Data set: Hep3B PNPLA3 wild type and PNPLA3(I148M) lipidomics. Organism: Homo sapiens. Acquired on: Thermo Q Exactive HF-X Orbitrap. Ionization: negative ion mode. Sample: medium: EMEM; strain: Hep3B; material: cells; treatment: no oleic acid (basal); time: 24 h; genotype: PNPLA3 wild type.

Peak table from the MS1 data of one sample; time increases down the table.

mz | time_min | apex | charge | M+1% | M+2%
1563.1170 | 13.66 | 5.8e4 | - | - | -
860.4979 | 13.66 | 5.2e4 | 1 | 74 | -
681.5116 | 13.66 | 5.0e4 | - | - | -
980.5833 | 13.66 | 4.8e4 | - | - | -
830.6398 | 13.66 | 4.5e4 | - | - | -
1040.5044 | 13.66 | 3.9e4 | - | - | -
826.5171 | 13.66 | 3.9e4 | - | - | -
887.5834 | 13.67 | 2.4e5 | 1 | 32 | -
796.5805 | 13.67 | 2.1e5 | - | - | -
898.5142 | 13.67 | 1.8e5 | 1 | 42 | -
928.5315 | 13.67 | 8.1e4 | 1 | 38 | -
966.5022 | 13.67 | 6.7e4 | 1 | 72 | -
831.6434 | 13.67 | 6.2e4 | - | - | -
973.5219 | 13.67 | 6.2e4 | - | - | -
1568.1619 | 13.67 | 4.6e4 | 1 | 73 | -
845.6586 | 13.67 | 4.2e4 | - | - | -
302.8300 | 13.67 | 4.2e4 | - | - | -
870.5481 | 13.67 | 3.8e4 | - | - | -
1500.1031 | 13.67 | 3.8e4 | 1 | 101 | -
798.5274 | 13.69 | 3.1e5 | 1 | 46 | -
904.5307 | 13.69 | 3.0e5 | 1 | 49 | 25
912.5958 | 13.69 | 1.8e5 | 1 | 84 | -
866.5154 | 13.69 | 7.5e4 | - | - | -
1542.1468 | 13.69 | 7.4e4 | 1 | 105 | 64
1538.1173 | 13.69 | 6.3e4 | 1 | 111 | -
1034.4874 | 13.69 | 5.1e4 | - | - | -
922.5129 | 13.69 | 4.8e4 | 1 | 74 | -
774.8010 | 13.69 | 4.7e4 | - | - | -
1004.6904 | 13.69 | 4.5e4 | - | - | -
762.3854 | 13.69 | 4.2e4 | - | - | -
835.5793 | 13.69 | 3.9e4 | - | - | -
1605.1807 | 13.69 | 3.9e4 | - | - | -
950.6094 | 13.71 | 8.4e4 | 1 | 58 | -
264.9344 | 13.71 | 8.0e4 | - | - | -
344.9790 | 13.71 | 7.8e4 | - | - | -
784.5866 | 13.71 | 7.2e4 | - | - | -
852.5162 | 13.71 | 7.2e4 | 1 | 53 | -
825.6343 | 13.71 | 4.1e4 | - | - | -
924.5951 | 13.72 | 3.2e5 | 1 | 53 | 19
972.5188 | 13.72 | 9.6e4 | - | - | -
986.5652 | 13.72 | 4.2e4 | - | - | -
800.5365 | 13.74 | 4.6e4 | - | - | -
807.5740 | 13.76 | 3.2e5 | 1 | 30 | -
894.6241 | 13.76 | 9.1e4 | 1 | 53 | -
775.5987 | 13.76 | 4.0e4 | - | - | -
876.5767 | 13.78 | 4.0e4 | - | - | -
294.9822 | 13.78 | 3.8e4 | - | - | -
774.5336 | 13.78 | 3.7e4 | - | - | -
821.6001 | 13.79 | 2.7e5 | 1 | 32 | -
903.5986 | 13.79 | 2.4e5 | 1 | 50 | 17
1367.8412 | 13.79 | 2.2e5 | 1 | 60 | 29
992.5826 | 13.79 | 7.3e4 | 1 | 72 | -
666.5101 | 13.79 | 7.1e4 | - | - | -
1060.5707 | 13.79 | 3.8e4 | - | - | -
1261.8156 | 13.81 | 1.6e5 | 1 | 64 | 34
1040.6561 | 13.81 | 8.2e4 | 1 | 51 | -
818.5246 | 13.82 | 9.3e4 | 1 | 69 | -
891.6806 | 13.82 | 9.0e4 | - | - | -
1133.7038 | 13.82 | 5.1e4 | - | - | -
803.5643 | 13.84 | 2.0e5 | - | - | -
838.5976 | 13.84 | 1.7e5 | 1 | 52 | -
248.9726 | 13.84 | 1.6e5 | - | - | -
1180.7572 | 13.84 | 1.5e5 | 1 | 81 | 36
818.5359 | 13.84 | 1.2e5 | 1 | 55 | -
886.5207 | 13.84 | 6.0e4 | 1 | 50 | -
1399.8685 | 13.85 | 7.1e4 | 1 | 61 | 45
850.5595 | 13.85 | 6.7e4 | - | - | -
662.5349 | 13.87 | 4.7e4 | - | - | -
848.5426 | 13.88 | 1.6e5 | 1 | 62 | -
1014.7102 | 13.88 | 1.4e5 | 1 | 57 | 26
594.5472 | 13.88 | 1.3e5 | 1 | 41 | -
892.6848 | 13.88 | 5.8e4 | - | - | -
962.6783 | 13.88 | 5.6e4 | 1 | 73 | -
1104.7419 | 13.88 | 3.8e4 | - | - | -
868.6071 | 13.90 | 2.3e5 | 1 | 51 | -
1248.3095 | 13.90 | 6.1e4 | - | - | -
703.5482 | 13.90 | 4.9e4 | - | - | -
1247.3094 | 13.90 | 4.8e4 | - | - | -
786.5289 | 13.90 | 4.6e4 | - | - | -
1316.2968 | 13.90 | 4.6e4 | 1 | 89 | 56
275.0764 | 13.90 | 3.7e4 | - | - | -
564.5360 | 13.91 | 3.1e5 | 1 | 37 | -
724.5206 | 13.91 | 8.1e4 | 1 | 69 | -
1249.3085 | 13.91 | 7.8e4 | 1 | 54 | 49
236.9299 | 13.91 | 7.2e4 | - | - | -
916.5309 | 13.91 | 5.3e4 | - | - | -
1218.7336 | 13.91 | 4.9e4 | 1 | 94 | -
777.5646 | 13.93 | 2.9e5 | - | - | -
600.5130 | 13.93 | 2.8e5 | 1 | 44 | 35
627.5320 | 13.93 | 1.9e5 | 1 | 51 | -
866.5888 | 13.93 | 1.5e5 | 1 | 62 | -
636.5583 | 13.93 | 6.6e4 | 1 | 43 | -
888.6775 | 13.93 | 4.6e4 | 1 | 71 | -
766.5856 | 13.93 | 4.2e4 | - | - | -
242.9944 | 13.93 | 4.1e4 | - | - | -
486.9967 | 13.94 | 4.7e4 | - | - | -
603.5140 | 13.94 | 3.9e4 | - | - | -
1277.8096 | 13.96 | 1.5e5 | 1 | 63 | 35
807.5827 | 13.96 | 1.2e5 | - | - | -
702.5443 | 13.96 | 1.0e5 | - | - | -
704.5466 | 13.96 | 5.0e4 | 1 | 52 | -
865.6180 | 13.98 | 7.6e4 | - | - | -
378.9184 | 13.98 | 7.5e4 | - | - | -
764.5814 | 13.99 | 3.3e5 | 1 | 55 | -
1050.6770 | 13.99 | 1.7e5 | 1 | 67 | 28
329.0326 | 13.99 | 1.6e5 | - | - | -
1212.7842 | 13.99 | 5.1e4 | 1 | 69 | -
870.6223 | 14.01 | 2.2e5 | - | - | -
228.9055 | 14.01 | 1.6e5 | - | - | -
310.9310 | 14.01 | 1.0e5 | - | - | -
446.9057 | 14.01 | 4.0e4 | - | - | -
1235.7991 | 14.02 | 3.5e5 | 1 | 69 | 30
212.9105 | 14.02 | 1.1e5 | - | - | -
1341.8241 | 14.02 | 7.2e4 | 1 | 81 | 37
220.8771 | 14.02 | 5.9e4 | - | - | -
864.6134 | 14.04 | 1.5e5 | - | - | -
300.0964 | 14.04 | 9.0e4 | - | - | -
232.9863 | 14.04 | 8.8e4 | - | - | -
219.8782 | 14.04 | 5.6e4 | - | - | -
1497.9040 | 14.04 | 4.7e4 | 1 | 88 | -
1018.7053 | 14.04 | 4.4e4 | 1 | 66 | -
868.6531 | 14.05 | 2.0e5 | 1 | 52 | -
384.9353 | 14.05 | 1.3e5 | - | - | -
271.0160 | 14.07 | 1.7e5 | - | - | -
299.9190 | 14.07 | 1.5e5 | 1 | 15 | -
929.6142 | 14.07 | 6.1e4 | - | - | -
822.6477 | 14.07 | 4.8e4 | - | - | -
862.6085 | 14.08 | 2.4e5 | 1 | 47 | -
904.6198 | 14.08 | 1.8e5 | 1 | 48 | -
316.9477 | 14.08 | 7.8e4 | - | - | -
629.4433 | 14.08 | 5.4e4 | - | - | -
288.9364 | 14.08 | 4.8e4 | - | - | -
988.6941 | 14.10 | 1.1e5 | 1 | 61 | -
792.6066 | 14.10 | 9.1e4 | - | - | -
1159.7192 | 14.10 | 8.2e4 | 1 | 79 | -
742.6320 | 14.10 | 5.3e4 | - | - | -
862.6624 | 14.10 | 4.6e4 | - | - | -
685.5895 | 14.11 | 1.8e5 | 1 | 59 | -
930.5460 | 14.11 | 1.8e5 | 1 | 51 | -
998.5327 | 14.11 | 7.4e4 | 1 | 57 | -
297.1529 | 14.11 | 5.6e4 | - | - | -
294.9515 | 14.11 | 5.2e4 | - | - | -
918.6165 | 14.11 | 5.0e4 | - | - | -
1066.5215 | 14.11 | 4.7e4 | - | - | -
992.5164 | 14.11 | 4.6e4 | 1 | 63 | -
1060.5035 | 14.11 | 4.0e4 | - | - | -
212.9788 | 14.13 | 2.9e5 | - | - | -
753.5766 | 14.13 | 1.5e5 | 1 | 56 | -
860.5897 | 14.13 | 9.9e4 | - | - | -
924.5298 | 14.13 | 8.8e4 | 1 | 76 | -
719.5860 | 14.13 | 6.5e4 | 1 | 49 | -
204.9399 | 14.13 | 5.5e4 | - | - | -
908.5559 | 14.13 | 4.7e4 | - | - | -
239.1287 | 14.13 | 3.8e4 | - | - | -
662.5735 | 14.14 | 2.6e5 | 1 | 40 | -
752.5617 | 14.14 | 8.2e4 | - | - | -
359.0708 | 14.14 | 4.3e4 | - | - | -
891.5966 | 14.16 | 3.1e5 | 1 | 54 | 20
730.5655 | 14.16 | 1.8e5 | 1 | 49 | -
762.6009 | 14.16 | 1.4e5 | 1 | 59 | -
816.6137 | 14.16 | 1.3e5 | - | - | -
882.5455 | 14.16 | 9.2e4 | - | - | -
912.5752 | 14.16 | 8.0e4 | - | - | -
852.5176 | 14.16 | 7.7e4 | 1 | 65 | -
736.5846 | 14.16 | 7.0e4 | - | - | -
1066.6730 | 14.16 | 6.9e4 | 1 | 75 | -
1564.1308 | 14.16 | 5.5e4 | 1 | 61 | -
224.8799 | 14.16 | 4.4e4 | - | - | -
665.6208 | 14.16 | 4.3e4 | - | - | -
218.8775 | 14.16 | 4.2e4 | - | - | -
898.5142 | 14.17 | 1.9e5 | 1 | 53 | -
859.5837 | 14.17 | 1.4e5 | - | - | -
932.6388 | 14.17 | 1.3e5 | 1 | 71 | -
1034.4874 | 14.17 | 8.9e4 | - | - | -
861.5921 | 14.17 | 6.2e4 | - | - | -
657.4751 | 14.17 | 5.8e4 | - | - | -
1075.8839 | 14.17 | 5.2e4 | - | - | -
768.1496 | 14.17 | 5.0e4 | - | - | -
950.5230 | 14.17 | 4.6e4 | - | - | -
234.9291 | 14.17 | 4.5e4 | - | - | -
826.5165 | 14.17 | 4.3e4 | 1 | 72 | -
1102.4747 | 14.17 | 4.3e4 | - | - | -
904.5305 | 14.19 | 3.0e5 | 1 | 55 | -
865.5797 | 14.19 | 1.4e5 | - | - | -
972.5183 | 14.19 | 1.2e5 | 1 | 52 | -
1538.1138 | 14.19 | 7.5e4 | 1 | 85 | -
768.9427 | 14.19 | 6.6e4 | 1 | 51 | -
202.9284 | 14.19 | 6.0e4 | - | - | -
769.4771 | 14.19 | 6.0e4 | - | - | -
737.5811 | 14.19 | 5.5e4 | - | - | -
762.3878 | 14.19 | 5.0e4 | - | - | -
774.7984 | 14.19 | 4.9e4 | - | - | -
227.0922 | 14.19 | 4.5e4 | - | - | -
748.6175 | 14.19 | 4.1e4 | - | - | -
462.3225 | 14.19 | 4.1e4 | - | - | -
777.6336 | 14.20 | 1.8e5 | 1 | 50 | -
1465.8378 | 14.20 | 1.6e5 | 1 | 100 | 43
1351.8434 | 14.20 | 1.5e5 | 1 | 96 | 38
966.5006 | 14.20 | 9.1e4 | 1 | 52 | -
482.4660 | 14.20 | 7.9e4 | - | - | -
839.6163 | 14.20 | 7.5e4 | - | - | -
1040.5055 | 14.20 | 6.3e4 | - | - | -
883.5451 | 14.20 | 5.1e4 | - | - | -
527.3379 | 14.20 | 4.2e4 | - | - | -
1024.6609 | 14.22 | 2.6e5 | 1 | 61 | 20
1164.7623 | 14.22 | 2.6e5 | 1 | 86 | 37
1095.8527 | 14.22 | 2.2e5 | 1 | 72 | 27
769.6243 | 14.22 | 1.2e5 | 1 | 62 | -
811.5816 | 14.22 | 9.1e4 | - | - | -
965.6216 | 14.22 | 6.9e4 | 1 | 57 | -
537.5252 | 14.22 | 6.8e4 | - | - | -
583.5305 | 14.22 | 6.7e4 | - | - | -
817.6176 | 14.22 | 6.4e4 | - | - | -
407.1688 | 14.22 | 6.3e4 | - | - | -
727.6008 | 14.22 | 4.3e4 | - | - | -
714.5442 | 14.22 | 3.8e4 | - | - | -
897.6320 | 14.23 | 2.8e5 | 1 | 50 | 16
411.3844 | 14.23 | 6.2e4 | - | - | -
626.5280 | 14.23 | 5.4e4 | - | - | -
959.5979 | 14.23 | 4.5e4 | - | - | -
230.9313 | 14.23 | 4.2e4 | - | - | -
826.6404 | 14.25 | 1.7e5 | 1 | 54 | -
847.6066 | 14.25 | 1.0e5 | - | - | -
750.5318 | 14.25 | 8.6e4 | 1 | 41 | -
590.5519 | 14.25 | 7.3e4 | - | - | -
991.6578 | 14.25 | 6.6e4 | 1 | 72 | -
674.4850 | 14.25 | 5.2e4 | - | - | -
868.6531 | 14.25 | 4.1e4 | - | - | -
840.6135 | 14.26 | 2.3e5 | 1 | 48 | 21
1196.7878 | 14.26 | 1.2e5 | 1 | 53 | -
939.6057 | 14.26 | 6.1e4 | - | - | -
699.4964 | 14.26 | 4.0e4 | - | - | -
485.4196 | 14.26 | 3.9e4 | - | - | -
934.6537 | 14.28 | 1.1e5 | 1 | 61 | -
943.6269 | 14.28 | 7.7e4 | - | - | -
871.6173 | 14.29 | 2.9e5 | 1 | 48 | -
1367.8396 | 14.29 | 9.2e4 | 1 | 92 | -
397.3687 | 14.29 | 6.0e4 | - | - | -
549.2977 | 14.29 | 4.3e4 | - | - | -
824.5829 | 14.31 | 6.6e4 | - | - | -
867.6326 | 14.31 | 5.7e4 | - | - | -
212.9645 | 14.31 | 4.4e4 | - | - | -
886.5574 | 14.32 | 6.6e4 | - | - | -
645.1502 | 14.32 | 3.9e4 | - | - | -
965.6426 | 14.34 | 2.2e5 | 1 | 65 | -
906.6223 | 14.34 | 1.7e5 | 1 | 65 | -
942.5676 | 14.34 | 1.4e5 | - | - | -
889.5773 | 14.34 | 1.2e5 | - | - | -
1037.5745 | 14.34 | 6.4e4 | - | - | -
885.6295 | 14.34 | 5.8e4 | - | - | -
723.4962 | 14.34 | 5.3e4 | - | - | -
848.5958 | 14.34 | 5.0e4 | - | - | -
539.5051 | 14.34 | 4.3e4 | - | - | -
909.6424 | 14.35 | 2.7e5 | 1 | 55 | -
936.5500 | 14.35 | 1.0e5 | 1 | 64 | -
866.6281 | 14.35 | 9.6e4 | - | - | -
1608.1918 | 14.35 | 7.4e4 | - | - | -
995.6008 | 14.35 | 6.7e4 | - | - | -
833.1725 | 14.35 | 4.5e4 | - | - | -
969.5859 | 14.37 | 2.3e5 | - | - | -
743.6045 | 14.37 | 1.8e5 | - | - | -
1646.2330 | 14.37 | 1.3e5 | 1 | 91 | -
786.5268 | 14.37 | 1.2e5 | - | - | -
689.5923 | 14.37 | 9.0e4 | - | - | -
985.6160 | 14.37 | 7.7e4 | - | - | -
988.5795 | 14.37 | 7.2e4 | - | - | -
963.5686 | 14.38 | 1.6e5 | - | - | -
832.6811 | 14.38 | 1.5e5 | - | - | -
1265.8099 | 14.38 | 1.1e5 | - | - | -
302.8290 | 14.38 | 6.8e4 | - | - | -
850.6008 | 14.38 | 6.3e4 | - | - | -
1594.1979 | 14.40 | 1.6e5 | 1 | 121 | 47
994.5972 | 14.40 | 1.1e5 | - | - | -
1030.5527 | 14.40 | 1.1e5 | - | - | -
906.5454 | 14.40 | 9.9e4 | 1 | 73 | -
440.4188 | 14.40 | 8.9e4 | - | - | -
499.4356 | 14.40 | 8.8e4 | - | - | -
727.6473 | 14.40 | 7.6e4 | - | - | -
991.6345 | 14.40 | 6.8e4 | - | - | -
1584.1903 | 14.40 | 6.7e4 | - | - | -
1618.2525 | 14.40 | 5.5e4 | - | - | -
1644.2718 | 14.41 | 1.6e5 | - | - | -
688.5889 | 14.41 | 1.4e5 | - | - | -
900.5267 | 14.41 | 1.0e5 | - | - | -
1372.8392 | 14.41 | 9.1e4 | - | - | -
986.6206 | 14.41 | 6.3e4 | - | - | -
1558.1788 | 14.42 | 2.6e5 | 1 | 90 | 51
1138.7456 | 14.42 | 1.5e5 | 1 | 53 | -
799.6089 | 14.42 | 1.5e5 | - | - | -
946.5866 | 14.42 | 1.3e5 | 1 | 82 | -
208.1517 | 14.42 | 8.7e4 | - | - | -
1620.2144 | 14.44 | 3.3e5 | 1 | 88 | 39
795.6368 | 14.44 | 3.1e5 | 1 | 71 | -
1506.1468 | 14.44 | 2.0e5 | 1 | 91 | 52
825.6536 | 14.44 | 9.3e4 | - | - | -
767.6085 | 14.44 | 7.7e4 | - | - | -
818.5907 | 14.46 | 2.5e5 | - | - | -
858.5451 | 14.46 | 2.5e5 | - | - | -
1555.2134 | 14.46 | 1.5e5 | 1 | 75 | 49
1643.2671 | 14.46 | 1.2e5 | - | - | -
1516.1292 | 14.46 | 1.1e5 | 1 | 108 | -
1688.2036 | 14.46 | 6.6e4 | 1 | 111 | -
964.5697 | 14.46 | 5.7e4 | - | - | -
208.4029 | 14.46 | 5.4e4 | - | - | -
726.6453 | 14.47 | 3.2e5 | - | - | -
962.5654 | 14.47 | 3.1e5 | - | - | -
744.1707 | 14.47 | 1.8e5 | 1 | 45 | -
744.9198 | 14.47 | 1.8e5 | - | - | -
738.6753 | 14.47 | 1.6e5 | - | - | -
750.5060 | 14.47 | 1.4e5 | - | - | -
849.5980 | 14.47 | 1.4e5 | - | - | -
942.4996 | 14.47 | 1.2e5 | 1 | 65 | -
829.5246 | 14.47 | 1.1e5 | - | - | -
751.5254 | 14.47 | 7.2e4 | - | - | -
807.5599 | 14.47 | 7.0e4 | - | - | -
214.4151 | 14.48 | 1.4e5 | - | - | -
710.6503 | 14.48 | 1.1e5 | - | - | -
208.1573 | 14.48 | 8.4e4 | - | - | -
280.9830 | 14.48 | 6.7e4 | - | - | -
1007.8968 | 14.48 | 6.5e4 | - | - | -
744.4927 | 14.50 | 2.8e5 | - | - | -
1600.1483 | 14.50 | 1.4e5 | 1 | 121 | 47
828.5172 | 14.50 | 1.3e5 | - | - | -
916.5686 | 14.50 | 1.2e5 | - | - | -
832.1532 | 14.50 | 1.1e5 | - | - | -
1512.0975 | 14.50 | 9.8e4 | 1 | 107 | -
790.5594 | 14.50 | 6.0e4 | - | - | -
248.9527 | 14.50 | 5.9e4 | - | - | -
680.5486 | 14.50 | 5.5e4 | - | - | -
302.8333 | 14.50 | 5.4e4 | - | - | -
744.9370 | 14.51 | 1.5e5 | 1 | 55 | -
612.5588 | 14.51 | 1.1e5 | - | - | -
819.5949 | 14.51 | 1.1e5 | - | - | -
1623.2197 | 14.51 | 1.0e5 | - | - | -
850.5585 | 14.51 | 8.4e4 | - | - | -
702.5868 | 14.51 | 8.2e4 | - | - | -
850.6011 | 14.51 | 7.1e4 | - | - | -
829.5977 | 14.51 | 6.8e4 | - | - | -
776.5579 | 14.53 | 3.1e5 | 1 | 55 | -
1335.8532 | 14.53 | 1.3e5 | 1 | 79 | -
297.1622 | 14.53 | 7.1e4 | - | - | -
801.6293 | 14.53 | 6.0e4 | - | - | -
888.5735 | 14.54 | 2.5e5 | 1 | 49 | -
762.5897 | 14.54 | 2.3e5 | 1 | 40 | -
1449.8454 | 14.54 | 1.8e5 | 1 | 89 | 37
214.4104 | 14.54 | 1.7e5 | - | - | -
948.5177 | 14.54 | 1.1e5 | - | - | -
714.5444 | 14.54 | 7.2e4 | - | - | -
455.4105 | 14.54 | 5.9e4 | - | - | -
821.5508 | 14.54 | 4.9e4 | - | - | -
1095.8523 | 14.56 | 2.0e5 | 1 | 93 | -
694.5995 | 14.56 | 1.9e5 | 1 | 51 | -
841.6219 | 14.56 | 8.0e4 | - | - | -
824.5811 | 14.56 | 7.0e4 | - | - | -
582.5294 | 14.56 | 6.7e4 | - | - | -
1031.5555 | 14.56 | 5.4e4 | - | - | -
1075.8842 | 14.56 | 5.3e4 | - | - | -
227.0922 | 14.56 | 4.7e4 | - | - | -
294.1793 | 14.57 | 7.2e4 | - | - | -
942.5661 | 14.57 | 6.0e4 | - | - | -
956.5631 | 14.57 | 5.0e4 | - | - | -
925.6511 | 14.57 | 5.0e4 | - | - | -
900.5416 | 14.57 | 4.5e4 | - | - | -
239.1286 | 14.57 | 4.2e4 | - | - | -
212.9986 | 14.57 | 4.2e4 | - | - | -
1262.7583 | 14.59 | 2.1e5 | 1 | 73 | 32
1148.7658 | 14.59 | 2.0e5 | 1 | 78 | -
648.4690 | 14.59 | 4.4e4 | - | - | -
890.5942 | 14.60 | 3.1e5 | 1 | 64 | -
778.6368 | 14.60 | 8.3e4 | - | - | -
1098.5396 | 14.60 | 7.4e4 | - | - | -
727.6004 | 14.60 | 4.7e4 | - | - | -
840.6663 | 14.60 | 4.5e4 | - | - | -
968.5823 | 14.62 | 3.7e5 | - | - | -
970.5884 | 14.62 | 8.2e4 | - | - | -
872.5650 | 14.62 | 6.6e4 | - | - | -
1166.5272 | 14.62 | 5.6e4 | - | - | -
315.2536 | 14.62 | 4.3e4 | - | - | -
833.1752 | 14.62 | 3.8e4 | - | - | -
678.5485 | 14.63 | 3.6e5 | - | - | -
688.5888 | 14.63 | 2.8e5 | 1 | 47 | -
756.5800 | 14.63 | 1.7e5 | 1 | 58 | -
1036.5699 | 14.63 | 1.2e5 | 1 | 61 | -
214.4136 | 14.63 | 7.4e4 | - | - | -
767.5436 | 14.63 | 6.0e4 | - | - | -
229.1078 | 14.63 | 4.6e4 | - | - | -
1617.2507 | 14.63 | 4.5e4 | - | - | -
732.5551 | 14.65 | 1.5e5 | - | - | -
934.6547 | 14.65 | 6.6e4 | - | - | -
991.6335 | 14.66 | 5.7e4 | - | - | -
1105.5607 | 14.66 | 4.1e4 | - | - | -
776.5451 | 14.68 | 1.5e5 | - | - | -
764.5590 | 14.68 | 1.5e5 | 1 | 56 | -
1097.8604 | 14.68 | 5.5e4 | - | - | -
868.6050 | 14.68 | 4.8e4 | - | - | -
834.5376 | 14.68 | 4.1e4 | - | - | -
897.6318 | 14.69 | 2.9e5 | 1 | 56 | -
708.6143 | 14.69 | 7.9e4 | - | - | -
930.5455 | 14.69 | 7.3e4 | 1 | 48 | -
803.5638 | 14.69 | 7.1e4 | - | - | -
